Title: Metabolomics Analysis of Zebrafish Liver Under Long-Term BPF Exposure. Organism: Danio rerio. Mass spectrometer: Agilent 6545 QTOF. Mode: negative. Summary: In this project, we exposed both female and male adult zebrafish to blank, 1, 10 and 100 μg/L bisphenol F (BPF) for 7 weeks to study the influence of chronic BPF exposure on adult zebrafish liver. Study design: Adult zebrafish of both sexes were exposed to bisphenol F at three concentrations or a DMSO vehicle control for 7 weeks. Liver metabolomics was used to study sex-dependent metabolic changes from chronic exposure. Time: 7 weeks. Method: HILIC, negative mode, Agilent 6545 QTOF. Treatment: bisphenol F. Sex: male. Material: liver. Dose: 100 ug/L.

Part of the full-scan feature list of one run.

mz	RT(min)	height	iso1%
145.0	3.26	4.3e2	-
157.1	3.29	5.3e2	-
272.9	3.31	4.9e2	-
143.1	3.31	4.5e2	-
150.0	3.31	3.3e2	-
123.9	3.34	3.1e2	-
135.0	3.39	7.6e2	-
143.1	3.49	4.5e2	-
85.0	3.49	3.2e2	-
157.1	3.51	5.1e2	-
152.0	3.52	1.2e4	4
326.0	3.57	6.1e2	-
154.0	3.64	6.6e2	-
157.1	3.64	4.2e2	-
89.0	3.64	4.1e2	-
195.9	3.64	3.0e2	-
336.9	3.70	6.1e2	-
97.0	3.70	3.9e2	-
89.0	3.74	3.6e2	-
232.9	3.82	3.8e2	-
175.0	3.89	2.4e2	-
164.1	3.92	4.4e2	-
178.1	4.04	2.3e3	-
169.1	4.04	1.5e3	-
116.1	4.04	1.1e3	-
162.1	4.05	5.1e2	-
118.1	4.09	3.0e2	-
267.1	4.12	1.7e3	-
130.1	4.14	1.2e3	-
135.0	4.14	9.5e2	-
183.0	4.22	3.6e2	-
174.0	4.24	3.8e2	-
105.9	4.24	3.0e2	-
320.1	4.25	3.2e2	-
256.1	4.27	5.1e2	-
258.9	4.27	2.9e2	-
157.1	4.27	2.7e2	-
560.9	4.30	3.6e2	-
336.9	4.32	4.0e2	-
325.2	4.32	3.5e2	-
297.2	4.32	3.1e2	-
179.0	4.33	2.0e3	-
215.1	4.35	2.6e2	-
232.9	4.38	3.4e2	-
517.0	4.42	4.2e2	-
343.1	4.43	3.0e3	19
151.0	4.43	9.7e2	-
91.0	4.45	2.3e3	-
302.0	4.45	1.1e3	-
376.9	4.45	2.8e2	-
125.0	4.47	1.4e4	3
128.0	4.47	4.7e3	-
299.0	4.47	1.2e3	-
196.1	4.47	6.0e2	-
80.0	4.47	4.9e2	-
143.1	4.47	3.4e2	-
146.0	4.48	1.3e3	-
144.0	4.48	5.1e2	-
189.0	4.50	2.5e3	-
138.0	4.50	1.2e3	-
179.1	4.52	1.1e3	-
162.1	4.53	6.5e2	-
157.1	4.53	3.0e2	-
187.0	4.55	1.2e3	-
150.0	4.57	2.6e3	-
101.1	4.57	3.7e2	-
148.0	4.58	3.9e2	-
87.0	4.58	3.8e2	-
361.1	4.58	3.4e2	-
78.9	4.60	2.5e3	-
252.9	4.60	1.6e3	-
254.9	4.60	1.5e3	-
171.0	4.60	1.2e3	-
157.1	4.60	4.2e2	-
80.9	4.62	2.7e3	-
91.0	4.67	4.7e3	8
343.1	4.67	2.7e2	-
105.9	4.67	2.7e2	-
154.9	4.68	6.8e2	-
336.9	4.68	4.9e2	-
215.1	4.68	4.4e2	-
171.0	4.68	3.3e2	-
325.2	4.68	2.9e2	-
258.9	4.68	2.9e2	-
173.0	4.70	3.7e3	11
272.9	4.70	4.1e2	-
171.1	4.72	2.6e3	-
105.0	4.72	4.9e2	-
75.0	4.77	3.8e2	-
288.9	4.78	5.3e2	-
348.9	4.78	4.8e2	-
157.1	4.78	3.2e2	-
208.9	4.80	6.3e3	10
97.0	4.80	2.9e3	-
210.9	4.80	2.9e3	11
125.9	4.80	5.0e2	-
115.1	4.80	3.7e2	-
99.0	4.82	9.5e2	-
286.9	4.82	9.1e2	-
346.9	4.82	6.1e2	-
246.1	4.82	4.9e2	-
132.0	4.83	4.1e2	-
123.9	4.85	6.8e2	-
131.0	4.85	4.2e2	-
149.0	4.87	3.0e2	-
212.0	4.88	4.7e2	-
116.1	4.90	8.5e2	-
195.9	4.90	3.0e2	-
135.0	4.93	1.4e3	-
173.0	4.95	8.2e2	-
133.0	4.95	3.9e2	-
191.0	4.95	3.2e2	-
140.1	4.97	3.6e2	-
237.1	4.98	4.5e2	-
229.1	4.98	2.8e2	-
114.1	5.00	1.3e3	-
311.1	5.00	4.1e2	-
157.1	5.00	3.2e2	-
310.1	5.01	4.1e2	-
282.1	5.01	4.0e2	-
138.0	5.03	2.2e3	-
312.0	5.05	5.0e2	-
187.1	5.05	4.1e2	-
215.0	5.06	6.4e2	-
157.1	5.06	4.9e2	-
71.0	5.06	3.2e2	-
85.0	5.06	2.9e2	-
179.1	5.08	1.3e3	-
81.0	5.10	3.2e2	-
89.0	5.13	1.0e3	-
361.0	5.15	5.4e2	-
283.2	5.15	5.3e2	-
325.2	5.15	3.1e2	-
336.9	5.16	3.2e2	-
118.1	5.16	2.2e2	-
174.0	5.20	6.3e2	-
115.1	5.20	4.0e2	-
232.9	5.21	8.2e2	-
175.0	5.21	5.3e2	-
293.1	5.25	4.7e2	-
184.1	5.25	4.4e2	-
135.0	5.26	1.0e4	4
309.0	5.26	7.9e2	-
239.0	5.28	3.8e2	-
143.0	5.31	6.1e2	-
173.0	5.33	5.9e3	-
180.1	5.33	6.0e2	-
293.2	5.33	4.4e2	-
167.0	5.36	2.4e3	-
154.9	5.36	1.1e3	-
87.0	5.41	3.3e2	-
154.0	5.45	4.8e2	-
171.0	5.45	3.8e2	-
157.1	5.45	3.7e2	-
336.9	5.45	2.6e2	-
203.1	5.46	3.0e4	7
96.0	5.46	7.1e2	-
99.0	5.46	6.8e2	-
377.0	5.46	6.4e2	-
165.0	5.48	8.4e2	-
403.0	5.48	7.2e2	-
97.0	5.48	5.1e2	-
77.0	5.51	7.5e2	-
102.1	5.53	4.3e2	-
293.2	5.58	4.6e2	-
123.9	5.60	2.6e2	-
245.0	5.61	2.6e3	-
131.0	5.61	4.3e2	-
104.0	5.63	2.0e3	-
143.1	5.63	3.5e2	-
179.1	5.64	6.8e3	7
143.0	5.64	8.5e2	-
349.2	5.64	4.8e2	-
367.1	5.64	3.7e2	-
89.0	5.66	5.4e3	-
215.0	5.66	2.6e3	-
161.0	5.66	1.7e3	-
359.1	5.66	1.7e3	-
217.0	5.66	8.3e2	-
149.0	5.66	3.4e2	-
190.0	5.66	3.3e2	-
85.0	5.66	2.8e2	-
113.0	5.68	1.6e3	-
361.0	5.68	5.3e2	-
239.0	5.68	3.0e2	-
201.0	5.69	3.4e2	-
195.1	5.71	2.4e3	-
173.0	5.71	2.8e2	-
220.0	5.71	2.7e2	-
560.9	5.73	3.9e2	-
283.2	5.74	4.7e2	-
121.0	5.74	3.4e2	-
105.9	5.76	3.6e2	-
311.2	5.81	4.5e2	-
165.0	5.83	1.4e3	-
101.1	5.83	3.4e2	-
187.1	5.86	3.2e2	-
149.0	5.88	3.1e2	-
473.2	5.88	2.9e2	-
71.0	5.89	1.4e3	-
146.0	5.89	5.7e2	-
87.0	5.89	4.5e2	-
215.1	5.89	4.1e2	-
225.1	5.89	3.1e2	-
101.0	5.91	1.4e3	-
299.0	5.91	3.5e2	-
124.0	5.93	2.9e4	-
118.1	5.93	2.6e3	-
304.1	5.94	6.9e3	9
283.3	5.94	4.6e2	-
87.0	5.94	3.1e2	-
157.1	5.98	2.8e2	-
499.1	6.01	7.6e2	-
749.1	6.01	4.7e2	-
124.0	6.04	1.1e5	2
249.0	6.04	8.0e3	-
80.0	6.04	3.0e3	-
88.0	6.04	2.5e3	-
130.1	6.04	1.5e3	-
624.1	6.04	4.9e2	-
251.0	6.06	6.2e2	-
874.1	6.08	5.0e2	-
250.0	6.09	4.4e2	-
318.1	6.18	9.0e2	-
157.1	6.18	3.1e2	-
271.0	6.19	7.7e2	-
298.0	6.21	3.9e3	14
376.0	6.21	6.6e2	-
121.0	6.23	3.3e2	-
157.1	6.23	3.0e2	-
187.1	6.24	2.6e2	-
195.1	6.27	1.2e3	-
808.1	6.29	4.2e2	-
154.1	6.31	1.6e3	-
154.9	6.31	1.1e3	-
232.9	6.31	9.3e2	-
403.6	6.31	4.1e2	-
173.0	6.32	6.0e3	10
165.0	6.36	4.0e2	-
272.9	6.36	2.9e2	-
313.1	6.41	6.7e2	-
145.1	6.42	1.2e4	-
319.0	6.42	1.7e3	-
167.0	6.44	3.9e2	-
85.0	6.46	3.0e2	-
87.0	6.46	2.8e2	-
101.1	6.46	2.5e2	-
129.0	6.47	5.5e2	-
209.0	6.47	3.8e2	-
131.0	6.49	2.9e3	-
191.0	6.49	1.1e3	-
87.0	6.49	3.4e2	-
305.0	6.51	6.3e2	-
293.2	6.56	4.4e2	-
346.1	6.59	4.8e3	11
664.1	6.59	2.9e2	-
111.0	6.61	9.4e2	-
79.0	6.61	7.0e2	-
173.0	6.61	4.2e2	-
266.9	6.61	3.3e2	-
104.0	6.62	8.2e2	-
341.1	6.62	3.1e2	-
87.0	6.64	3.2e2	-
306.1	6.66	1.4e4	11
328.1	6.67	3.6e2	-
91.0	6.69	2.2e3	-
173.0	6.69	3.3e2	-
146.0	6.71	2.0e4	5
320.0	6.71	1.3e3	-
128.0	6.71	5.1e2	-
102.1	6.72	9.4e2	-
540.1	6.74	5.5e2	-
662.1	6.76	2.2e3	22
488.2	6.76	6.3e2	-
179.1	6.81	3.4e2	-
174.1	6.82	2.2e3	-
131.1	6.84	1.1e3	-
161.0	6.84	1.0e3	-
214.1	6.84	9.4e2	-
341.1	6.84	5.5e2	-
174.1	6.86	2.4e3	-
157.1	6.86	3.3e2	-
132.0	6.89	2.8e3	-
121.0	6.89	2.7e2	-
173.0	6.92	4.1e3	13
103.0	6.95	7.5e2	-
97.0	6.99	7.7e2	-
244.1	6.99	5.7e2	-
154.9	7.04	8.2e2	-
169.1	7.05	3.6e2	-
117.0	7.07	8.5e2	-
232.9	7.07	6.1e2	-
171.0	7.09	9.2e2	-
179.1	7.09	7.9e2	-
323.0	7.15	7.2e2	-
91.0	7.19	2.0e3	-
147.0	7.19	1.1e3	-
193.0	7.19	3.7e2	-
101.0	7.20	4.2e2	-
145.0	7.22	1.4e3	-
143.1	7.24	3.3e2	-
161.0	7.25	4.2e2	-
188.0	7.27	3.7e2	-
606.1	7.30	7.1e2	-
173.0	7.30	3.1e2	-
293.2	7.32	4.7e2	-
210.0	7.34	3.2e2	-
347.0	7.35	2.0e3	-
91.0	7.39	1.8e3	-
426.0	7.40	1.8e3	-
341.1	7.42	4.0e2	-
503.2	7.44	6.8e2	-
91.0	7.45	1.9e3	-
333.1	7.49	4.7e2	-
252.9	7.52	3.9e2	-
115.1	7.53	2.9e2	-
79.0	7.55	8.8e2	-
97.0	7.57	2.1e3	-
153.0	7.58	5.9e2	-
207.0	7.58	4.8e2	-
71.0	7.58	4.6e2	-
133.0	7.60	3.3e4	4
115.0	7.60	1.9e3	-
237.0	7.60	5.2e2	-
91.0	7.63	2.0e3	-
259.0	7.63	5.3e2	-
157.1	7.68	2.6e2	-
115.1	7.75	2.7e2	-
289.0	7.78	5.4e2	-
221.1	7.78	2.8e2	-
91.0	7.80	2.0e3	-
565.0	7.82	7.4e2	-
665.2	7.90	4.5e2	-
195.9	7.90	2.9e2	-
362.1	7.92	6.1e2	-
232.9	7.93	3.0e2	-
169.0	7.95	2.1e3	-
173.0	7.97	2.5e3	-
154.9	7.97	5.1e2	-
116.9	8.02	1.6e3	-
272.9	8.02	3.5e2	-
194.9	8.05	1.8e3	-
259.0	8.07	1.0e3	-
163.0	8.07	6.0e2	-
149.0	8.07	4.8e2	-
143.9	8.12	4.0e2	-
270.9	8.13	2.1e3	-
139.0	8.13	7.4e2	-
506.0	8.13	6.7e2	-
348.9	8.13	4.0e2	-
196.9	8.16	1.1e3	-
143.1	8.16	3.0e2	-
174.9	8.20	2.4e3	-
99.0	8.21	1.6e3	-
80.0	8.25	9.7e2	-
216.9	8.25	4.6e2	-
97.0	8.26	4.5e4	1
194.9	8.26	2.4e4	2
264.9	8.31	1.1e3	-
167.0	8.33	1.3e3	-
252.9	8.33	1.2e3	-
560.9	8.33	2.7e2	-
79.0	8.35	7.2e2	-
245.0	8.35	3.4e2	-
157.1	8.35	3.3e2	-
89.0	8.36	3.4e3	-
163.0	8.38	5.6e2	-
272.9	8.38	4.5e2	-
115.1	8.40	3.6e2	-
293.2	8.41	3.4e2	-
173.0	8.50	2.6e3	-
189.0	8.50	2.0e3	-
155.0	8.55	5.6e2	-
115.1	8.56	3.2e2	-
611.1	8.58	3.9e2	-
97.0	8.60	3.9e2	-
232.9	8.60	3.5e2	-
174.0	8.63	2.7e2	-
175.0	8.66	4.1e2	-
119.0	8.71	1.7e3	-
84.0	8.73	4.7e3	-
91.0	8.73	1.7e3	-
77.0	8.78	4.6e2	-
96.0	8.84	4.5e2	-
143.1	8.96	2.4e2	-
91.0	9.01	1.7e3	-
294.9	9.01	3.7e2	-
97.0	9.03	2.3e2	-
579.0	9.04	3.0e2	-
188.9	9.06	4.5e2	-
228.9	9.06	2.7e2	-
107.9	9.16	2.9e2	-
117.0	9.19	4.9e3	-
161.0	9.21	1.9e3	-
73.0	9.21	1.8e3	-
182.9	9.21	8.0e2	-
138.9	9.23	7.2e2	-
204.9	9.23	3.8e2	-
101.0	9.28	8.4e3	-
123.0	9.28	1.3e3	-
